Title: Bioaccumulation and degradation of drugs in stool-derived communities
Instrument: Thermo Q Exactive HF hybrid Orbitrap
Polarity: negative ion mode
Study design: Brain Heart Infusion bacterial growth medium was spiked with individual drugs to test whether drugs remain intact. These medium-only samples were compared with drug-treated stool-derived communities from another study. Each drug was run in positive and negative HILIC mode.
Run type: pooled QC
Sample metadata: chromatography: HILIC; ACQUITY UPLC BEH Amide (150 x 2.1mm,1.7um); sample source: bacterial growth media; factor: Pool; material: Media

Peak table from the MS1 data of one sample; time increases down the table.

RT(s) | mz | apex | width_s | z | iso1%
115 | 505.267 | 1.9e5 | 3 | - | -
115 | 113.803 | 1.8e5 | 4 | - | -
115 | 113.806 | 1.5e5 | 3 | - | -
115 | 401.119 | 1.4e5 | 3 | - | -
115 | 228.069 | 1.4e5 | 5 | - | -
115 | 328.115 | 1.4e5 | 3 | - | -
116 | 201.034 | 1.2e6 | 4 | 1 | 11
116 | 265.019 | 1.2e6 | 3 | 1 | 9
116 | 263.081 | 9.5e5 | 5 | - | -
116 | 152.023 | 5.9e5 | 3 | - | -
116 | 429.145 | 5.1e5 | 3 | 1 | 27
116 | 157.036 | 4.9e5 | 3 | - | -
116 | 353.067 | 4.5e5 | 2 | - | -
116 | 303.060 | 3.9e5 | 2 | - | -
116 | 132.056 | 3.7e5 | 3 | - | -
116 | 265.077 | 3.6e5 | 5 | - | -
116 | 175.024 | 3.0e5 | 10 | - | -
116 | 285.084 | 2.5e5 | 3 | - | -
116 | 82.953 | 2.3e5 | 11 | - | -
116 | 385.148 | 2.0e5 | 2 | - | -
116 | 351.093 | 1.5e5 | 4 | - | -
116 | 305.022 | 1.3e5 | 5 | - | -
116 | 244.083 | 1.4e6 | 8 | 1 | 14
116 | 116.071 | 7.6e5 | 14 | - | -
116 | 200.092 | 4.8e5 | 8 | 1 | 12
116 | 172.097 | 4.8e5 | 3 | - | -
116 | 477.197 | 2.6e5 | 3 | - | -
116 | 214.022 | 2.4e5 | 3 | - | -
116 | 311.065 | 2.4e5 | 5 | - | -
116 | 552.200 | 1.7e5 | 3 | - | -
116 | 204.070 | 1.6e5 | 3 | - | -
116 | 135.970 | 1.5e5 | 12 | - | -
116 | 267.010 | 1.4e5 | 12 | - | -
116 | 325.080 | 1.2e5 | 5 | - | -
116 | 152.986 | 9.5e5 | 4 | - | -
116 | 188.092 | 5.4e5 | 8 | - | -
116 | 293.115 | 4.5e5 | 3 | - | -
116 | 466.148 | 4.2e5 | 2 | - | -
116 | 472.194 | 3.9e5 | 4 | 1 | 38
116 | 250.139 | 3.9e5 | 3 | - | -
116 | 327.029 | 3.6e5 | 5 | - | -
116 | 425.204 | 2.9e5 | 4 | - | -
116 | 477.247 | 2.0e5 | 2 | - | -
116 | 404.183 | 1.7e5 | 3 | - | -
116 | 248.079 | 1.6e5 | 2 | - | -
116 | 271.111 | 1.5e5 | 4 | - | -
116 | 186.077 | 1.4e5 | 14 | - | -
116 | 737.246 | 1.3e5 | 4 | - | -
116 | 352.152 | 1.3e5 | 5 | - | -
116 | 84.950 | 1.2e5 | 5 | - | -
116 | 310.080 | 1.2e5 | 3 | - | -
117 | 629.237 | 4.5e5 | 2 | 1 | 37
117 | 429.200 | 3.3e5 | 3 | - | -
117 | 386.157 | 2.5e5 | 4 | - | -
117 | 194.012 | 1.9e5 | 3 | - | -
117 | 264.084 | 1.8e5 | 5 | - | -
117 | 350.092 | 1.7e5 | 2 | - | -
117 | 521.226 | 1.7e5 | 3 | - | -
117 | 572.273 | 1.6e5 | 3 | - | -
117 | 385.125 | 1.2e5 | 3 | - | -
117 | 377.110 | 1.2e5 | 2 | - | -
117 | 89.023 | 1.2e6 | 2 | 1 | 5
117 | 201.088 | 1.1e6 | 5 | 1 | 10
117 | 68.995 | 1.0e6 | 9 | - | -
117 | 61.987 | 6.8e5 | 9 | - | -
117 | 174.040 | 3.1e5 | 13 | - | -
117 | 315.081 | 2.8e5 | 3 | - | -
117 | 390.240 | 2.4e5 | 3 | - | -
117 | 494.178 | 2.2e5 | 3 | - | -
117 | 426.236 | 1.3e5 | 2 | - | -
118 | 94.994 | 3.9e5 | 15 | - | -
118 | 154.980 | 3.2e5 | 4 | - | -
118 | 131.034 | 2.6e5 | 9 | - | -
118 | 570.351 | 1.9e5 | 3 | - | -
118 | 185.056 | 1.8e5 | 8 | - | -
118 | 252.948 | 1.6e5 | 4 | - | -
118 | 323.092 | 1.6e5 | 3 | - | -
118 | 237.161 | 1.5e5 | 2 | - | -
118 | 216.036 | 1.4e5 | 7 | - | -
118 | 381.152 | 1.2e5 | 4 | - | -
118 | 225.061 | 1.0e6 | 6 | 1 | 11
118 | 242.052 | 4.9e5 | 7 | - | -
118 | 173.071 | 2.0e5 | 2 | - | -
118 | 271.130 | 1.3e5 | 6 | - | -
118 | 257.089 | 1.2e5 | 2 | - | -
119 | 255.072 | 1.1e6 | 3 | 1 | 8
119 | 313.114 | 7.7e5 | 4 | - | -
119 | 311.140 | 3.1e5 | 3 | - | -
119 | 290.071 | 2.6e5 | 3 | - | -
119 | 163.061 | 1.6e5 | 4 | - | -
119 | 89.024 | 1.4e6 | 12 | - | -
119 | 158.045 | 1.1e6 | 4 | 1 | 5
119 | 338.110 | 6.8e5 | 3 | 1 | 15
119 | 113.024 | 4.5e5 | 8 | - | -
119 | 202.072 | 4.0e5 | 20 | - | -
119 | 219.077 | 3.5e5 | 3 | - | -
119 | 143.034 | 2.5e5 | 6 | - | -
119 | 275.058 | 2.2e5 | 5 | - | -
119 | 189.040 | 1.8e5 | 4 | - | -
119 | 157.014 | 1.7e5 | 9 | - | -
119 | 405.236 | 1.5e5 | 3 | - | -
119 | 269.088 | 1.4e5 | 4 | - | -
119 | 182.068 | 1.4e5 | 3 | - | -
119 | 241.083 | 8.8e5 | 3 | 1 | 14
119 | 456.233 | 3.8e5 | 3 | 1 | 22
119 | 71.013 | 3.5e5 | 6 | - | -
119 | 198.077 | 2.9e5 | 3 | - | -
119 | 283.120 | 2.8e5 | 2 | - | -
119 | 114.055 | 2.3e5 | 4 | - | -
119 | 522.304 | 2.3e5 | 3 | 1 | 28
119 | 312.132 | 2.2e5 | 2 | - | -
119 | 439.293 | 2.2e5 | 5 | - | -
119 | 477.247 | 2.2e5 | 2 | - | -
119 | 296.100 | 2.0e5 | 3 | - | -
119 | 325.152 | 2.0e5 | 2 | - | -
119 | 349.060 | 2.0e5 | 2 | - | -
119 | 287.110 | 2.0e5 | 2 | - | -
119 | 123.056 | 1.6e5 | 4 | - | -
119 | 169.098 | 1.6e5 | 2 | - | -
119 | 278.981 | 1.5e5 | 5 | - | -
119 | 393.098 | 1.4e5 | 4 | - | -
119 | 187.018 | 1.2e5 | 4 | - | -
120 | 184.072 | 7.0e5 | 4 | 1 | 7
120 | 298.130 | 4.3e5 | 3 | 1 | 14
120 | 285.113 | 4.1e5 | 3 | - | -
120 | 368.194 | 3.9e5 | 2 | - | -
120 | 363.129 | 3.4e5 | 2 | - | -
120 | 414.200 | 3.4e5 | 3 | - | -
120 | 213.034 | 2.9e5 | 5 | - | -
120 | 404.171 | 2.5e5 | 2 | - | -
120 | 250.133 | 2.5e5 | 2 | - | -
120 | 275.045 | 2.4e5 | 3 | - | -
120 | 378.217 | 2.2e5 | 3 | - | -
120 | 431.191 | 2.1e5 | 3 | - | -
120 | 275.071 | 1.9e5 | 4 | - | -
120 | 98.035 | 1.8e5 | 2 | - | -
120 | 388.209 | 1.7e5 | 3 | - | -
120 | 62.284 | 1.7e5 | 2 | - | -
120 | 271.145 | 1.7e5 | 2 | - | -
120 | 62.283 | 1.5e5 | 3 | - | -
120 | 258.052 | 1.3e5 | 3 | - | -
120 | 360.196 | 1.3e5 | 3 | - | -
120 | 464.182 | 1.2e5 | 2 | - | -
120 | 68.995 | 8.5e5 | 6 | - | -
120 | 217.030 | 7.4e5 | 6 | 1 | 9
120 | 112.963 | 2.6e5 | 8 | - | -
120 | 493.315 | 2.5e5 | 3 | - | -
120 | 530.239 | 2.2e5 | 3 | 1 | 40
120 | 411.108 | 2.0e5 | 3 | - | -
120 | 590.251 | 1.8e5 | 2 | - | -
120 | 149.045 | 1.7e5 | 6 | - | -
120 | 248.023 | 1.5e5 | 5 | - | -
121 | 61.987 | 5.9e5 | 5 | - | -
121 | 367.105 | 2.9e5 | 6 | - | -
121 | 298.141 | 2.6e5 | 3 | - | -
121 | 299.034 | 2.5e5 | 3 | - | -
121 | 198.088 | 2.1e5 | 3 | - | -
121 | 557.258 | 1.4e5 | 3 | - | -
121 | 468.247 | 1.3e5 | 5 | - | -
121 | 306.157 | 8.4e5 | 2 | - | -
121 | 625.303 | 4.4e5 | 2 | 1 | 27
122 | 487.350 | 1.3e6 | 2 | 1 | 29
122 | 357.165 | 1.2e6 | 3 | 1 | 15
122 | 343.096 | 4.0e5 | 3 | - | -
122 | 60.793 | 3.3e5 | 3 | - | -
122 | 458.263 | 3.2e5 | 2 | - | -
122 | 397.209 | 2.8e5 | 3 | - | -
122 | 60.792 | 2.7e5 | 3 | - | -
122 | 311.159 | 2.3e5 | 3 | - | -
122 | 244.169 | 2.2e5 | 3 | - | -
122 | 199.181 | 1.6e5 | 2 | - | -
122 | 406.235 | 1.6e5 | 3 | - | -
122 | 450.236 | 1.2e5 | 4 | - | -
122 | 214.083 | 1.3e6 | 3 | - | -
122 | 279.148 | 3.3e5 | 3 | 1 | 20
122 | 372.157 | 2.7e5 | 4 | 1 | 22
122 | 690.384 | 2.0e5 | 2 | - | -
122 | 306.167 | 1.9e5 | 3 | - | -
122 | 195.113 | 1.5e5 | 3 | - | -
122 | 150.055 | 1.4e5 | 2 | - | -
122 | 418.256 | 1.2e5 | 2 | - | -
122 | 340.224 | 1.0e6 | 9 | 1 | 17
122 | 316.167 | 6.5e5 | 2 | 1 | 19
122 | 346.141 | 3.6e5 | 3 | 1 | 24
122 | 582.315 | 3.1e5 | 2 | - | -
122 | 354.141 | 2.0e5 | 4 | - | -
123 | 887.469 | 6.8e5 | 4 | 1 | 53
123 | 376.224 | 5.8e5 | 3 | 1 | 32
123 | 399.261 | 2.2e5 | 3 | - | -
123 | 212.093 | 1.6e5 | 4 | - | -
123 | 538.362 | 1.4e5 | 2 | - | -
123 | 283.120 | 1.4e6 | 2 | 1 | 16
123 | 230.103 | 1.1e6 | 3 | 1 | 11
123 | 247.039 | 4.2e5 | 3 | - | -
123 | 329.126 | 3.7e5 | 2 | 1 | 15
123 | 229.119 | 3.6e5 | 4 | - | -
123 | 268.032 | 1.6e5 | 5 | - | -
124 | 266.115 | 4.3e5 | 3 | - | -
124 | 235.120 | 3.7e5 | 2 | - | -
124 | 390.167 | 2.3e5 | 3 | - | -
124 | 344.097 | 2.0e5 | 3 | - | -
124 | 496.315 | 1.6e5 | 3 | - | -
124 | 324.791 | 1.5e5 | 3 | - | -
124 | 144.909 | 1.0e6 | 3 | - | -
124 | 231.932 | 9.6e5 | 23 | - | -
124 | 192.077 | 5.2e5 | 3 | - | -
124 | 246.848 | 3.9e5 | 3 | - | -
124 | 225.865 | 2.8e5 | 3 | - | -
124 | 216.930 | 2.5e5 | 5 | - | -
124 | 187.941 | 2.0e5 | 16 | - | -
124 | 160.841 | 1.8e5 | 3 | - | -
124 | 143.901 | 1.6e5 | 2 | - | -
124 | 162.838 | 1.5e5 | 3 | - | -
124 | 96.959 | 1.4e5 | 3 | - | -
124 | 314.762 | 1.3e5 | 2 | - | -
124 | 146.904 | 1.3e5 | 2 | - | -
124 | 79.956 | 1.2e5 | 3 | - | -
125 | 165.076 | 5.3e5 | 3 | - | -
125 | 240.099 | 3.5e5 | 3 | - | -
125 | 306.157 | 3.4e5 | 2 | - | -
125 | 80.964 | 2.8e5 | 3 | - | -
125 | 211.082 | 2.8e5 | 3 | - | -
125 | 523.124 | 2.4e5 | 2 | - | -
125 | 352.163 | 2.1e5 | 3 | - | -
125 | 575.203 | 2.0e5 | 3 | 1 | 31
125 | 439.140 | 1.4e5 | 3 | - | -
125 | 279.070 | 1.2e5 | 3 | - | -
125 | 201.053 | 1.2e5 | 3 | - | -
125 | 373.069 | 1.4e6 | 3 | 1 | 13
125 | 467.080 | 9.4e5 | 2 | 1 | 19
125 | 267.092 | 9.0e5 | 2 | 1 | 11
125 | 322.072 | 6.9e5 | 3 | 1 | 10
125 | 634.326 | 6.5e5 | 4 | 1 | 38
125 | 412.209 | 4.1e5 | 3 | - | -
125 | 295.053 | 3.9e5 | 3 | - | -
125 | 421.137 | 2.8e5 | 2 | 1 | 23
125 | 358.083 | 1.9e5 | 3 | - | -
125 | 145.991 | 1.8e5 | 4 | - | -
125 | 125.024 | 1.7e5 | 3 | - | -
125 | 215.086 | 1.6e5 | 6 | - | -
125 | 332.114 | 1.6e5 | 3 | - | -
125 | 313.098 | 1.4e5 | 2 | - | -
125 | 328.224 | 1.3e6 | 4 | 1 | 17
125 | 173.056 | 1.0e6 | 3 | 1 | 7
125 | 519.159 | 1.0e6 | 2 | 1 | 22
125 | 113.035 | 5.8e5 | 3 | - | -
125 | 537.239 | 2.9e5 | 2 | - | -
125 | 143.045 | 2.7e5 | 3 | - | -
125 | 391.149 | 2.3e5 | 2 | - | -
125 | 487.187 | 1.6e5 | 3 | - | -
125 | 588.309 | 1.6e5 | 2 | - | -
125 | 297.050 | 1.5e5 | 3 | - | -
126 | 316.167 | 8.8e5 | 2 | 1 | 17
126 | 442.218 | 3.0e5 | 3 | 1 | 21
126 | 404.114 | 2.1e5 | 3 | - | -
126 | 364.201 | 2.0e5 | 4 | - | -
126 | 763.372 | 1.6e5 | 2 | 1 | 38
126 | 191.001 | 1.5e5 | 2 | - | -
126 | 685.361 | 1.3e5 | 2 | - | -
126 | 509.237 | 3.6e5 | 3 | - | -
126 | 527.157 | 2.0e5 | 2 | - | -
126 | 375.121 | 1.9e5 | 3 | - | -
126 | 539.266 | 1.6e5 | 3 | - | -
127 | 303.050 | 2.6e5 | 2 | - | -
127 | 493.188 | 2.5e5 | 2 | - | -
127 | 264.076 | 2.4e5 | 2 | - | -
127 | 125.035 | 1.5e5 | 3 | - | -
127 | 413.277 | 1.4e5 | 6 | - | -
127 | 135.030 | 1.3e5 | 3 | - | -
127 | 405.224 | 1.3e6 | 3 | 1 | 18
127 | 245.114 | 8.2e5 | 4 | 1 | 12
127 | 441.236 | 7.7e5 | 2 | 1 | 23
127 | 259.130 | 5.9e5 | 6 | 1 | 21
127 | 234.101 | 5.4e5 | 3 | - | -
127 | 671.306 | 3.4e5 | 3 | 1 | 32
127 | 153.066 | 2.7e5 | 2 | - | -
127 | 211.028 | 2.5e5 | 19 | - | -
127 | 443.178 | 1.6e5 | 2 | - | -
127 | 501.186 | 1.4e5 | 2 | - | -
127 | 477.212 | 1.3e5 | 2 | - | -
128 | 625.336 | 1.4e6 | 3 | 1 | 39
128 | 326.209 | 1.3e6 | 5 | 1 | 19
128 | 68.995 | 8.0e5 | 7 | - | -
128 | 116.071 | 7.0e5 | 20 | - | -
128 | 261.055 | 6.6e5 | 3 | - | -
128 | 61.987 | 5.6e5 | 6 | - | -
128 | 378.143 | 4.2e5 | 4 | 1 | 13
128 | 358.181 | 3.5e5 | 6 | 1 | 21
128 | 100.003 | 3.1e5 | 4 | - | -
128 | 203.067 | 3.1e5 | 6 | - | -
128 | 361.137 | 2.3e5 | 3 | - | -
128 | 429.218 | 2.2e5 | 4 | 1 | 21
128 | 385.246 | 2.1e5 | 2 | - | -
128 | 412.134 | 2.0e5 | 3 | - | -
128 | 281.125 | 1.7e5 | 2 | - | -
128 | 454.232 | 1.5e5 | 3 | - | -
128 | 440.201 | 1.4e5 | 4 | - | -
128 | 271.096 | 1.3e5 | 2 | - | -
128 | 330.113 | 1.2e5 | 2 | - | -
128 | 139.984 | 9.7e5 | 3 | - | -
128 | 342.167 | 8.7e5 | 3 | 1 | 17
128 | 348.193 | 1.8e5 | 3 | - | -
128 | 392.220 | 1.7e5 | 4 | 1 | 26
128 | 415.220 | 1.2e5 | 4 | - | -
128 | 314.184 | 1.1e6 | 3 | 1 | 14
128 | 295.112 | 7.4e5 | 3 | 1 | 13
128 | 219.008 | 4.5e5 | 3 | - | -
128 | 322.131 | 3.0e5 | 2 | 1 | 27
128 | 526.234 | 2.9e5 | 3 | - | -
128 | 317.135 | 2.1e5 | 2 | - | -
128 | 226.978 | 1.4e5 | 6 | - | -
128 | 587.330 | 1.3e5 | 2 | - | -
128 | 304.155 | 1.2e5 | 1 | - | -
128 | 362.209 | 1.2e5 | 2 | - | -
129 | 264.088 | 2.7e5 | 3 | - | -
129 | 302.151 | 5.3e5 | 2 | - | -
129 | 424.184 | 4.6e5 | 2 | - | -
129 | 536.263 | 1.8e5 | 2 | - | -
129 | 128.959 | 1.4e5 | 10 | - | -
130 | 437.277 | 8.7e5 | 5 | 1 | 26
130 | 344.146 | 7.4e5 | 2 | 1 | 15
130 | 296.100 | 6.7e5 | 2 | - | -
130 | 428.202 | 2.8e5 | 2 | - | -
130 | 233.118 | 2.6e5 | 2 | - | -
130 | 233.115 | 2.6e5 | 2 | - | -
130 | 333.029 | 2.5e5 | 1 | - | -
130 | 477.272 | 2.3e5 | 2 | - | -
130 | 113.006 | 2.2e5 | 6 | - | -
130 | 367.163 | 2.1e5 | 2 | - | -
130 | 505.194 | 2.1e5 | 5 | - | -
130 | 439.209 | 1.8e5 | 5 | - | -
130 | 215.140 | 1.6e5 | 2 | - | -
130 | 280.083 | 1.6e5 | 3 | - | -
130 | 183.092 | 1.2e5 | 2 | - | -
130 | 360.195 | 4.5e5 | 3 | 1 | 28
130 | 265.054 | 2.4e5 | 2 | - | -
130 | 552.268 | 2.3e5 | 2 | - | -
130 | 603.265 | 2.2e5 | 2 | - | -
130 | 522.330 | 2.1e5 | 4 | - | -
130 | 431.231 | 1.5e5 | 3 | - | -
130 | 655.383 | 1.5e5 | 2 | - | -
130 | 377.204 | 1.5e5 | 2 | - | -
130 | 233.044 | 1.2e5 | 4 | - | -
131 | 151.060 | 5.1e5 | 3 | - | -
131 | 197.066 | 3.8e5 | 3 | - | -
131 | 219.088 | 2.4e5 | 2 | - | -
131 | 383.194 | 1.6e5 | 11 | - | -
131 | 412.173 | 2.8e5 | 4 | - | -
131 | 228.088 | 2.8e5 | 3 | - | -
131 | 124.040 | 2.1e5 | 41 | - | -
131 | 285.000 | 1.3e5 | 3 | - | -
131 | 209.833 | 7.9e5 | 2 | - | -
131 | 256.822 | 4.5e5 | 2 | - | -
131 | 215.868 | 4.2e5 | 2 | - | -
131 | 219.845 | 3.6e5 | 2 | - | -
131 | 253.827 | 3.5e5 | 2 | - | -
131 | 261.813 | 2.8e5 | 3 | - | -
131 | 221.842 | 2.3e5 | 2 | - | -
132 | 227.049 | 6.8e5 | 3 | - | -
132 | 426.236 | 5.1e5 | 2 | - | -
132 | 258.819 | 4.4e5 | 3 | - | -
132 | 221.903 | 4.2e5 | 3 | - | -
132 | 396.171 | 3.9e5 | 2 | 1 | 28
132 | 125.872 | 3.6e5 | 3 | - | -
132 | 486.203 | 3.6e5 | 2 | - | -
132 | 201.088 | 3.4e5 | 3 | - | -
132 | 302.162 | 3.3e5 | 2 | - | -
132 | 473.254 | 3.1e5 | 3 | - | -
132 | 133.015 | 3.0e5 | 2 | - | -
132 | 397.246 | 2.8e5 | 5 | - | -
132 | 239.044 | 2.8e5 | 3 | - | -
132 | 127.869 | 2.7e5 | 3 | - | -
132 | 257.151 | 2.7e5 | 1 | - | -
132 | 419.170 | 2.3e5 | 3 | - | -
132 | 151.038 | 2.2e5 | 2 | - | -
132 | 386.194 | 2.2e5 | 3 | - | -
132 | 315.156 | 2.0e5 | 3 | - | -
132 | 250.039 | 1.9e5 | 2 | - | -
132 | 394.158 | 1.6e5 | 1 | - | -
132 | 295.053 | 1.6e5 | 2 | - | -
132 | 401.204 | 1.4e5 | 4 | - | -
132 | 189.034 | 1.3e6 | 3 | - | -
132 | 256.119 | 1.3e6 | 2 | 1 | 18
132 | 350.185 | 1.1e6 | 4 | 1 | 24
132 | 180.066 | 1.0e6 | 2 | - | -
132 | 193.815 | 1.0e6 | 3 | - | -
132 | 266.092 | 8.1e5 | 2 | - | -
132 | 259.049 | 7.8e5 | 2 | - | -
132 | 545.283 | 7.7e5 | 2 | 1 | 19
132 | 197.012 | 7.5e5 | 4 | - | -
132 | 92.927 | 7.4e5 | 5 | - | -
132 | 166.017 | 7.4e5 | 2 | - | -
132 | 380.196 | 7.4e5 | 2 | - | -
132 | 230.114 | 7.1e5 | 3 | - | -
132 | 344.219 | 5.9e5 | 3 | - | -
132 | 300.156 | 5.5e5 | 3 | - | -
132 | 94.924 | 5.4e5 | 5 | - | -
132 | 324.156 | 5.4e5 | 4 | - | -
132 | 230.067 | 5.4e5 | 2 | - | -
132 | 338.139 | 5.3e5 | 2 | - | -
